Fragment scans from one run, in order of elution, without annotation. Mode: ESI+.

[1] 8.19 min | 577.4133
mz  I(rel)
285.1721  4
303.1866  7
397.3490  64
398.3521  23
399.3571  3
415.3638  5
575.4153  100
577.4170  6

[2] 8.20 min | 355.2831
mz  I(rel)
95.0877  4
303.1813  11
355.2830  100

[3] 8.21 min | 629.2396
mz  I(rel)
149.0583  1
189.0183  2
243.0976  2
261.1115  30
262.1136  4
287.0941  2
337.1084  2
409.1276  34
410.1306  9
411.1370  1
507.2022  16
508.2115  4
509.2148  2
629.2394  100

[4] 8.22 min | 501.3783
mz  I(rel)
499.3801  16
501.3792  100

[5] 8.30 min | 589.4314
mz  I(rel)
409.3475  28
410.3521  10
411.3783  2
589.4322  100

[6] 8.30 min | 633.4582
mz  I(rel)
631.4216  11
633.4578  100

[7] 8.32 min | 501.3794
mz  I(rel)
499.3786  36
501.3791  100

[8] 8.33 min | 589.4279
mz  I(rel)
337.1077  29
338.1067  6
409.3485  14
410.3493  9
587.4092  4
589.4299  100

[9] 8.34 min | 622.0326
mz  I(rel)
289.9442  1
290.9254  1
331.9545  1
333.9484  1
351.9602  1
353.9568  1
365.1375  1
373.9617  1
393.9709  3
413.9798  2
415.9743  2
455.9888  3
457.9852  1
475.9961  3
477.9911  5
478.9891  1
540.0085  12
541.0096  2
558.0209  4
559.0226  1
622.0322  100

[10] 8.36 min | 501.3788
mz  I(rel)
154.0871  7
498.2951  20
499.2933  4
499.3760  35
501.3792  100

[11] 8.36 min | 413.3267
mz  I(rel)
135.1152  6
149.0937  5
411.3621  12
413.3247  100

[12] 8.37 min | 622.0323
mz  I(rel)
287.9495  1
289.9429  1
331.9546  1
333.9518  1
351.9608  1
353.9596  1
393.9730  3
413.9787  1
415.9742  2
455.9888  3
457.9858  1
475.9963  3
477.9917  5
478.9893  1
540.0081  12
541.0106  2
558.0189  4
622.0323  100

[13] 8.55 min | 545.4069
mz  I(rel)
545.4078  100

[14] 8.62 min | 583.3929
mz  I(rel)
583.3956  100

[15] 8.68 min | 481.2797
mz  I(rel)
425.2186  8
479.3289  4
481.2804  100

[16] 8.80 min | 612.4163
mz  I(rel)
269.1324  5
283.2648  14
609.3470  10
612.4164  100

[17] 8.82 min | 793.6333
mz  I(rel)
94.0223  6
221.1797  9
222.1826  6
236.1611  15
248.1588  5
250.1782  48
266.1726  16
267.2701  6
339.2920  9
352.2952  6
406.2982  7
408.3107  12
605.4707  6
605.5531  100
606.5571  54
607.5630  8

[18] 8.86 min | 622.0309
mz  I(rel)
289.9427  1
329.9596  1
331.9545  1
333.9489  1
351.9612  1
353.9543  1
373.9668  1
393.9721  3
395.9663  1
413.9782  2
415.9732  2
455.9890  3
457.9847  1
475.9946  3
477.9905  5
478.9841  1
540.0069  14
541.0099  1
558.0178  5
559.0226  1
622.0306  100

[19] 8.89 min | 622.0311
mz  I(rel)
289.9443  1
291.9374  1
331.9550  1
333.9482  1
351.9609  1
393.9726  3
413.9777  2
415.9739  2
455.9882  2
457.9852  1
475.9960  3
477.9914  5
478.9903  1
540.0074  12
541.0097  2
558.0187  4
559.0184  1
622.0307  100

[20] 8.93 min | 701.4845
mz  I(rel)
605.5504  11
699.4662  4
701.4830  100

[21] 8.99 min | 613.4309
mz  I(rel)
283.2619  15
284.2687  5
328.2339  6
595.5505  12
610.3321  6
611.4131  10
611.9081  5
613.4310  100

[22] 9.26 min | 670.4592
mz  I(rel)
311.3014  4
407.2070  11
617.3130  3
667.5214  8
670.4568  100

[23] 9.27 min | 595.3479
mz  I(rel)
465.2158  2
466.2170  2
493.2839  1
537.2623  2
539.2839  12
540.2926  5
541.2850  2
592.4026  1
593.3328  8
595.3459  100

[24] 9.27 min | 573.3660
mz  I(rel)
135.1201  4
165.0172  20
167.0299  6
183.0273  26
209.0060  7
211.0251  26
239.0192  12
257.0296  100
258.0318  9
397.3452  7
411.3684  4
571.4122  5

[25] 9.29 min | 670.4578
mz  I(rel)
407.2040  21
617.3176  4
667.5198  6
668.4055  4
670.4572  100

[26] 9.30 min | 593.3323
mz  I(rel)
463.1994  7
481.2064  8
537.2688  38
538.2682  10
590.4075  6
591.3868  8
591.4646  5
593.3353  100

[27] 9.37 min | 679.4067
mz  I(rel)
423.2019  13
505.3469  4
623.3494  5
624.3480  6
677.4240  8
679.4111  100

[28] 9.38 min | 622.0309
mz  I(rel)
289.9433  1
290.9291  1
291.9391  1
331.9536  1
351.9600  1
353.9565  1
373.9672  1
393.9724  2
395.9656  1
413.9790  2
415.9755  2
455.9871  2
457.9831  1
475.9932  3
477.9911  4
540.0078  12
541.0115  2
558.0173  4
559.0199  1
622.0309  100

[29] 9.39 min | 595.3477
mz  I(rel)
465.2148  3
539.2861  16
540.2789  4
593.3756  6
593.4456  3
595.3470  100

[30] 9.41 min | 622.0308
mz  I(rel)
289.9426  1
291.9376  1
331.9543  1
351.9604  1
353.9553  1
393.9713  2
395.9663  1
411.9823  1
413.9787  1
415.9749  2
455.9870  3
457.9853  1
475.9935  3
477.9910  5
478.9907  1
540.0073  12
541.0124  2
558.0178  4
559.0214  1
622.0308  100

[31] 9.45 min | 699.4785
mz  I(rel)
605.5519  5
699.4791  100

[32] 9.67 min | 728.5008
mz  I(rel)
337.1079  16
393.2980  12
394.2986  7
724.9810  4
725.4095  4
728.4982  100

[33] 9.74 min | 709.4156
mz  I(rel)
505.2824  1
523.2167  1
551.2840  1
577.2624  3
578.2660  1
579.2739  3
580.2938  1
595.2720  1
597.2881  1
598.2891  1
607.3483  1
633.3278  1
651.3378  5
652.3444  1
653.3516  8
654.3563  4
655.3618  1
707.4012  36
709.4160  100

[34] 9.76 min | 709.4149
mz  I(rel)
125.0942  1
163.1128  1
227.1300  1
337.1041  1
365.1393  1
523.2160  1
577.2695  2
579.2804  5
580.2928  1
595.2704  1
597.2941  2
635.3452  1
651.3405  7
652.3372  2
653.3542  13
654.3536  4
694.5801  1
706.4622  1
706.5016  1
707.3059  1
707.4003  37
707.4767  2
709.4166  100

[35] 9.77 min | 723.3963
mz  I(rel)
337.1050  5
521.2805  3
555.2075  3
557.2128  3
611.2823  7
622.0280  3
627.5390  3
667.3293  18
668.3299  11
720.4977  3
721.4153  10
721.4871  8
723.3965  100

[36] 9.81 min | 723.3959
mz  I(rel)
227.1235  3
521.2756  3
593.2541  3
605.5500  3
611.2725  9
612.2678  4
621.3185  3
667.3359  32
668.3394  9
720.5255  3
721.4075  3
721.4933  8
723.3936  100

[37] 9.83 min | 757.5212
mz  I(rel)
184.0753  3
249.1065  3
349.0543  3
423.1300  3
447.2991  3
755.5114  4
757.5190  100

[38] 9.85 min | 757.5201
mz  I(rel)
321.0612  2
349.0555  3
389.2548  2
754.6166  2
757.5190  100

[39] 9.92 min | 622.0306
mz  I(rel)
287.9468  1
289.9419  1
331.9550  1
333.9510  1
351.9614  1
353.9570  1
391.9760  1
393.9718  3
413.9767  2
415.9731  2
455.9898  2
457.9846  1
475.9951  3
477.9909  5
478.9903  1
540.0071  13
541.0080  2
558.0187  5
559.0211  1
622.0301  100

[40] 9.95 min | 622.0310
mz  I(rel)
289.9428  1
291.9400  1
331.9526  1
351.9615  1
353.9555  1
393.9718  2
395.9657  1
413.9786  2
415.9732  2
455.9882  2
457.9821  1
475.9944  3
477.9905  5
540.0070  12
541.0106  1
558.0167  4
559.0195  1
622.0303  100

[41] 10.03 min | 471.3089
mz  I(rel)
468.3892  4
469.3679  18
471.3086  100

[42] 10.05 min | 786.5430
mz  I(rel)
145.1018  3
231.2123  4
243.2087  6
244.2130  3
260.2361  11
261.2202  3
261.2384  3
278.2491  5
328.3258  2
337.1072  14
338.1065  4
365.1364  8
366.1453  3
392.3506  2
471.3097  11
472.3105  6
570.5280  7
571.5328  3
588.5319  9
589.5454  2
605.5516  10
606.5493  4
610.5162  2
783.5165  3
783.6005  3
784.5256  3
786.5429  100

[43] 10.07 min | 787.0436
mz  I(rel)
167.1408  4
243.2148  10
260.2342  21
261.2378  9
278.2393  6
337.1063  10
365.1385  15
366.1395  5
471.3177  7
570.5290  9
588.5383  8
589.5293  5
605.5507  23
606.5575  6
621.4284  4
785.5385  26
787.0409  100

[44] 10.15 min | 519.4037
mz  I(rel)
233.1148  100
234.1196  8
235.1326  40
236.1341  5
251.1246  8
261.1336  4
517.3870  46
519.3994  23

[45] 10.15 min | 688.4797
mz  I(rel)
308.1521  10
516.3310  6
517.3881  7
576.3473  5
628.4566  19
685.4563  8
686.4692  13
688.4799  100

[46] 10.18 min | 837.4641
mz  I(rel)
417.3335  6
781.4020  10
835.4861  9
835.6106  6
837.4613  100

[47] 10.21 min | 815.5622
mz  I(rel)
260.2312  2
261.2206  4
278.2494  4
296.2613  3
563.3788  2
634.5776  25
635.5823  15
636.5861  4
652.5885  12
653.5911  6
815.5638  100

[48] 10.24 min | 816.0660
mz  I(rel)
261.2285  5
278.2476  5
279.2498  2
296.2528  3
337.1080  12
338.1136  3
340.3607  3
356.3515  3
616.5774  4
617.5800  2
634.5797  38
635.5820  9
636.5931  4
652.5889  21
653.5919  7
813.5461  4
814.5561  27
816.0645  100

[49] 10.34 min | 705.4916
mz  I(rel)
421.2204  7
533.3735  6
605.5613  8
606.5552  5
703.5011  8
705.4956  100

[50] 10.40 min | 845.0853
mz  I(rel)
563.3763  4
621.4106  5
843.5770  31
845.0857  100

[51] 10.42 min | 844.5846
mz  I(rel)
841.5988  3
844.5821  100

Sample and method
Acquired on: maXis
Study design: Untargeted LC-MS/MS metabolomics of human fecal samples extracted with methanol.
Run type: blank
Method: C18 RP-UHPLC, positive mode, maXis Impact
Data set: DDW fecal samples
